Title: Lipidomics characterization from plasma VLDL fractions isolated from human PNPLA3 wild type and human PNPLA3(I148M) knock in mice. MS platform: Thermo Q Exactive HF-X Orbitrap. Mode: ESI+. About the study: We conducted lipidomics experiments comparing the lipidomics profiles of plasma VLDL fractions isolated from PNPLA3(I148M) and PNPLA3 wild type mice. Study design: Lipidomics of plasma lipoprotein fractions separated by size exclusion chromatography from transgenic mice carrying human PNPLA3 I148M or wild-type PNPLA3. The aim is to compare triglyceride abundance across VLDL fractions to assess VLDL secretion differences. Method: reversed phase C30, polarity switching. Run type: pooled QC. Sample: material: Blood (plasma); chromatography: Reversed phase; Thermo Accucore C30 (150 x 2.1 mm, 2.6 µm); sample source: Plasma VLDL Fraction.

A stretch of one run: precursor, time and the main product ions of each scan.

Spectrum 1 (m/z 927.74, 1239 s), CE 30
strong (>30%): 224.84 88.66 654.36 133.54 374.28 68.25 190.11 108.94 247.39 133.64 73.55 236.11 70.99 87.49 568.66 386.97 172.60 102.09

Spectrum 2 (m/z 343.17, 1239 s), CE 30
strong (>30%): 301.48 116.18 62.92 177.71 208.08 65.46 70.99 63.13 68.12 74.15 60.54 81.59 60.49 62.89 66.62 56.55 62.89 64.63

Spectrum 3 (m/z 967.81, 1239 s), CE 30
strong (>30%): 301.49 301.47
medium (5-30%): 270.05 77.99 482.46 138.57 869.00 429.09 526.87 447.17 399.42 264.21 657.84 103.64 593.40 88.76 122.54 451.24

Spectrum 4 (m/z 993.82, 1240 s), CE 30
strong (>30%): 301.49 257.84
medium (5-30%): 271.20 86.53 425.83 660.76 87.01 519.36 259.62 557.72 95.30 152.07 336.23 71.07 78.47

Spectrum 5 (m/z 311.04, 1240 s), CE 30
strong (>30%): 224.98 224.99 64.75 65.45 71.06 213.30 70.89 157.60 92.60 112.34 79.50 77.27 130.51 137.98 93.03 65.40 82.93 95.32

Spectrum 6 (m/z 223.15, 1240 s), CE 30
strong (>30%): 114.23 85.22 97.98 63.48 197.20 155.25 68.74 74.40 75.94 63.49 71.56 61.03 63.49 53.00 151.58 63.50 214.39 140.15

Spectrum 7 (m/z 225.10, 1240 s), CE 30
strong (>30%): 225.40 225.39 129.26 77.40 102.10 156.32 148.09 146.68 185.99 62.64 115.78 71.19 68.26 77.47 142.98 65.10 65.62 61.53

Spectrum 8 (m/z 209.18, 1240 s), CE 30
strong (>30%): 126.62 200.48 68.35 65.63 71.13 77.55 53.85 63.12 65.56 78.44 79.04 71.21 88.74 67.46 73.39 65.57 77.45 79.10

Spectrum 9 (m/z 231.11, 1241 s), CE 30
strong (>30%): 222.74 71.15
medium (5-30%): 71.08 102.10 122.99 150.57 68.75 149.74 68.21 218.65 174.76 69.27 74.47 56.29 170.37 71.08 77.31 113.36

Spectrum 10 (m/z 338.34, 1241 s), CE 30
strong (>30%): 301.50 301.48 245.90 77.50 68.27 68.26 167.95 270.30 68.23 253.27 91.07 62.92 77.33 126.49 112.55 88.97 58.14
medium (5-30%): 68.21

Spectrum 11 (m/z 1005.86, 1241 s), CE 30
strong (>30%): 301.50 168.02 193.59 389.66 665.82 202.66 539.71 333.60 756.97 299.56 720.83 71.08 202.99 313.69 150.38 195.35 113.32 84.61

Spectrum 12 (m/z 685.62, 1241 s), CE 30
strong (>30%): 301.49 225.60 228.58 131.18 65.45 186.91 68.20 62.98 353.56
medium (5-30%): 100.23 198.75 99.00 97.49 434.22 101.79 119.63 325.25 68.32

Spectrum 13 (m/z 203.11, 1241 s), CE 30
strong (>30%): 68.17 68.22 87.41 74.23 68.14 97.41 158.52 84.63 97.45 69.19 85.73 167.80 57.00 163.32 68.84 74.08 97.37 65.54

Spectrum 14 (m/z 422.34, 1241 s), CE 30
strong (>30%): 224.56 70.97 62.73 71.08 372.15 214.54 63.70 52.21 149.76 60.46 408.84 215.56

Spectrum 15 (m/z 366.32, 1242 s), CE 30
strong (>30%): 223.84 176.75 282.20 74.00 101.41 92.56 109.63 95.98 71.06 123.72 152.76 71.09 89.76 82.10 84.61 65.52 114.89 235.04

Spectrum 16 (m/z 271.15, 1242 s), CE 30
strong (>30%): 222.90 222.89 68.05 92.84 68.07 134.17 63.82 62.84 182.41 57.59 64.57 60.68 74.07
medium (5-30%): 62.93 84.50 216.02 66.91 53.15

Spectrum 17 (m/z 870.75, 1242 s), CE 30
strong (>30%): 301.49 63.48 577.78 102.09
medium (5-30%): 173.32 286.73 87.40 474.05 79.73 106.31 112.07 172.18 63.47 78.29 198.07 185.60

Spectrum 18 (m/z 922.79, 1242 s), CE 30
strong (>30%): 224.41 67.06 301.48 745.15 71.23 68.26 68.34 84.77 123.83 433.49 65.60 68.29 333.33 71.21 301.50 174.08 77.37 143.39

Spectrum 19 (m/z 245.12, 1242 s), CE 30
strong (>30%): 68.43 65.64 98.37 84.87 93.01 77.53 71.17 150.53 63.09 63.04 88.07 147.27 126.78 71.31 68.41 71.22 105.73 145.42

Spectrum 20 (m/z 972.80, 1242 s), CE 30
strong (>30%): 301.49
medium (5-30%): 193.68 427.77 923.40 730.95 310.13 764.13 217.14 264.55 82.10 81.04 139.02 455.02 379.27 467.51 77.07 242.59 77.39

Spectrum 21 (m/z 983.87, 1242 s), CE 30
strong (>30%): 301.49 131.34 458.73 342.58 465.31 871.33 76.25 104.47
medium (5-30%): 71.19 68.36 77.57 101.26 108.29 68.25

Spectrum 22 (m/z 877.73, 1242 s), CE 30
strong (>30%): 301.48 301.50 68.82 819.58 85.33 444.78 739.30 285.94 357.08 66.07 266.87 183.93 842.99 61.06 385.97 64.35 95.37 132.38

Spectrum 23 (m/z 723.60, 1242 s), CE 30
strong (>30%): 301.49 522.05 65.52 71.22
medium (5-30%): 181.36 77.41 152.53 436.10 84.37 103.04 452.02 59.98 77.43 125.91 58.35 104.32 91.07 98.55

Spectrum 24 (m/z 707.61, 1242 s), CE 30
strong (>30%): 225.33 243.68 88.63 60.63 368.32 615.28 622.98 122.70 253.25 67.53 236.12 139.49 71.84 71.57 117.87 178.04 59.18 194.32

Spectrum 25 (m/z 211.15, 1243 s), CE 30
strong (>30%): 57.00 74.27 96.81 71.16 66.52 176.84 195.38 93.01 93.02 102.09 68.29 76.74 78.46 208.68 65.64 123.83 90.34 65.55

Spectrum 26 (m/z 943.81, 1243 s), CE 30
strong (>30%): 301.49 92.70
medium (5-30%): 77.31 659.23 68.11 114.12 88.55 160.82 97.28 220.19 70.94 423.53 65.39 758.43 68.07 65.42 532.92 66.91

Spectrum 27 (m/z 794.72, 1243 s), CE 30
strong (>30%): 301.49 719.69 436.13 408.16 451.69 67.90 58.62 631.13 125.02 377.89 285.77 777.90 237.27 327.62 61.05 68.75 63.46 93.55

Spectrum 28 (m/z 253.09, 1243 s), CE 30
strong (>30%): 222.08
medium (5-30%): 115.25 226.13 102.09 68.21 68.23 57.54 71.22 104.79 229.67 62.98 202.59 51.73 153.95 150.43 180.87 92.87 129.90

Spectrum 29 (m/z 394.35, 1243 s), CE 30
strong (>30%): 221.92 301.49 71.12
medium (5-30%): 68.17 97.05 125.82 283.92 56.09

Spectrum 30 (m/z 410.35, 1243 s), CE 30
strong (>30%): 222.60 301.49
medium (5-30%): 386.92 68.19 80.85 90.44 68.11 80.86 390.06 370.51 213.50 128.47 76.71 115.20 99.35 60.87 55.33 96.54

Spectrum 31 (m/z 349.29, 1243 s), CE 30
strong (>30%): 225.16 70.88 96.99 65.38 81.07 120.01 68.03 77.25 310.87 99.36 194.26 68.12 231.33 63.19 226.00 55.46 317.31 55.81

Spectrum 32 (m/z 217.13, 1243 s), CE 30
strong (>30%): 92.84 60.54 153.23 163.20 52.79 97.42 134.56 68.20 126.33 148.03 181.13 52.29 50.65 65.45 65.69 65.53 54.09

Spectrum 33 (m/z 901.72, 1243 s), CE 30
strong (>30%): 223.23 301.49 96.09 618.45 70.84 65.48 84.46 65.40 520.64 508.86 70.94 85.69 605.97 71.00 102.19 205.36 77.81 112.20

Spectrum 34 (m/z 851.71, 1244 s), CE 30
strong (>30%): 301.48 301.50 62.98 68.18 297.56 76.12 125.52 162.75 198.05 97.19 68.76 162.76 62.94 59.53 61.89

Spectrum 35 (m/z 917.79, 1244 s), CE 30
strong (>30%): 301.49 598.33 301.47 107.57 701.80 662.04 491.66 102.18 241.79 85.25 81.36 504.26 277.16 446.78
medium (5-30%): 66.68 205.31 271.25 77.96

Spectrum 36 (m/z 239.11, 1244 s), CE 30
strong (>30%): 55.62 60.61 62.97 60.63 69.01 113.62 68.37 204.79 60.61 224.86 54.05 57.32 68.26 64.22 51.03 63.01 121.23 58.73

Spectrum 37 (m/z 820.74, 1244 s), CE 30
strong (>30%): 224.27 142.35 84.56 71.02 70.96 101.75 154.68 125.68 66.48 68.16 318.61 71.03 111.89 83.23 236.48 68.18 204.89 407.91

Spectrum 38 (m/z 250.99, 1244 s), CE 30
strong (>30%): 171.97 143.94 102.07 223.13 65.42 172.39 62.93 58.91 67.55 50.30 65.44

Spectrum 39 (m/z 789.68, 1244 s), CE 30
strong (>30%): 301.49 773.34 131.13 125.22
medium (5-30%): 60.93 337.66 671.02 144.72 63.34 113.10 73.81 72.29 376.76 607.71 167.35 91.00 93.25 83.56

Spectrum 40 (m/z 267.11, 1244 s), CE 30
strong (>30%): 222.97 71.04 233.15 68.21 65.46 71.09 74.26 65.39 158.59 55.27 151.15 63.03 250.74 84.63 82.91 102.07 68.17 86.23

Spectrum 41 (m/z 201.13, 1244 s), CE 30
strong (>30%): 65.50 157.20 62.93 77.20 130.71 65.37 71.88 192.40 97.26 51.99 58.58 80.82 92.68 84.48 64.49

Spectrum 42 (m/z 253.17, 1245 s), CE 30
strong (>30%): 224.21 224.22 70.38 67.88 109.44 158.55 56.57 63.28 218.33 237.33 190.03 179.06 75.11 164.43 67.92 50.44

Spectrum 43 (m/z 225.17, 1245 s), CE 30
strong (>30%): 222.68
medium (5-30%): 220.35 74.74 130.96 65.54 124.45 63.71 80.45 53.42 59.14 66.05

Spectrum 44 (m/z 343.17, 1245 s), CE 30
strong (>30%): 301.49 230.51
medium (5-30%): 62.95 219.04 50.20 65.45 199.95 172.41 145.37 148.23 81.73 63.23 65.50 126.55 71.03 77.04 74.60

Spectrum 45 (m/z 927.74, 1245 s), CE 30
strong (>30%): 301.48 301.51 239.02 68.72 272.52
medium (5-30%): 66.90 215.88 503.78 407.98 541.88 408.83 107.68 75.65 65.98 77.95 68.69 243.57 313.89

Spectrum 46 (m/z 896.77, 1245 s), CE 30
strong (>30%): 301.49 225.87 199.84 152.23 68.37 111.95 93.29 256.58 397.17 788.81 817.83 68.09 119.33 71.23 71.27 65.62
medium (5-30%): 71.25 70.73

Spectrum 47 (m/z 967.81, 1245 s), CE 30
strong (>30%): 223.26 77.47 80.99 179.75 466.84 276.03 963.38 417.95 370.51 129.19 200.21 89.91 92.07 71.18 587.34 210.06 549.17 222.94

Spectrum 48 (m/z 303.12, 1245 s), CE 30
strong (>30%): 223.14 301.48 288.14 74.27 295.81 200.89 141.74 81.01 81.71 71.11 145.51 88.37 59.12 92.36 291.37 65.38 115.44 107.82

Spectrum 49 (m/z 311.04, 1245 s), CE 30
strong (>30%): 223.12 223.13 301.49 303.91 163.98 68.77 124.73 227.06 60.05 82.02 58.92 97.54 58.86

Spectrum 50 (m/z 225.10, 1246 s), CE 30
strong (>30%): 222.59 222.58 62.76 120.97 141.86 65.17 62.66 133.26 67.91 67.88 191.38 65.19 50.66 57.58 216.07 153.56 186.39 65.29

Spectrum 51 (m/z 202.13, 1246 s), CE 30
strong (>30%): 63.25 65.80 97.85 63.27 63.28 77.51 65.79 99.91 93.27 68.86 68.59 105.00 74.71 52.24 63.27 65.76

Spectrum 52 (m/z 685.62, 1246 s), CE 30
strong (>30%): 224.76 77.25 355.97 127.77 62.77 70.92 301.49 62.93 346.49 156.99 131.31 65.39 68.12 62.84
medium (5-30%): 158.96 50.07 60.49

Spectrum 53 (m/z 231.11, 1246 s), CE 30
strong (>30%): 222.75 222.73 62.89 139.79 70.88 78.15 125.66 73.08 107.64 90.19 76.57 66.14

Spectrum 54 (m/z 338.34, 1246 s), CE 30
strong (>30%): 225.40 215.19 160.18 204.40 65.32 285.34 113.34 72.68 117.35 210.10 57.53 96.18 68.17 62.31

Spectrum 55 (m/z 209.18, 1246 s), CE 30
strong (>30%): 62.88 65.39 167.50 77.18 109.01 74.11 127.97 195.42 65.45 101.27 67.40 99.29

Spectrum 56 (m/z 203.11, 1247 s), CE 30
strong (>30%): 71.39 68.51 171.22 190.39 102.09 63.24 146.97 74.54 65.87 54.09 167.13 174.72 55.87 116.39

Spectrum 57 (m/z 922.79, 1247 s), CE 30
strong (>30%): 222.39 301.49 274.21 77.62
medium (5-30%): 566.47 67.87 368.65 126.38 71.28 386.15 125.22 65.63 534.40 119.44 76.95 119.98 386.12 113.72

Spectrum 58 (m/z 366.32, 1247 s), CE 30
strong (>30%): 223.85 301.49 68.20 65.52 65.50 218.79 56.95 184.84 123.76 68.24 211.08 62.94 62.98
medium (5-30%): 141.73 68.33 68.22 71.58 80.70

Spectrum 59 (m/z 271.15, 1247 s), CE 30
strong (>30%): 222.89
medium (5-30%): 68.18 146.44 150.74 69.22 221.44 62.90 175.83 102.12 150.28 84.47 92.97 69.08 59.31 51.17 63.28

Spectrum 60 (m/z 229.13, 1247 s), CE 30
strong (>30%): 224.80 224.81 68.67 91.49 58.75 92.99 67.36 68.68 54.10 127.27 117.75 108.32 63.39 85.18 97.00 51.07
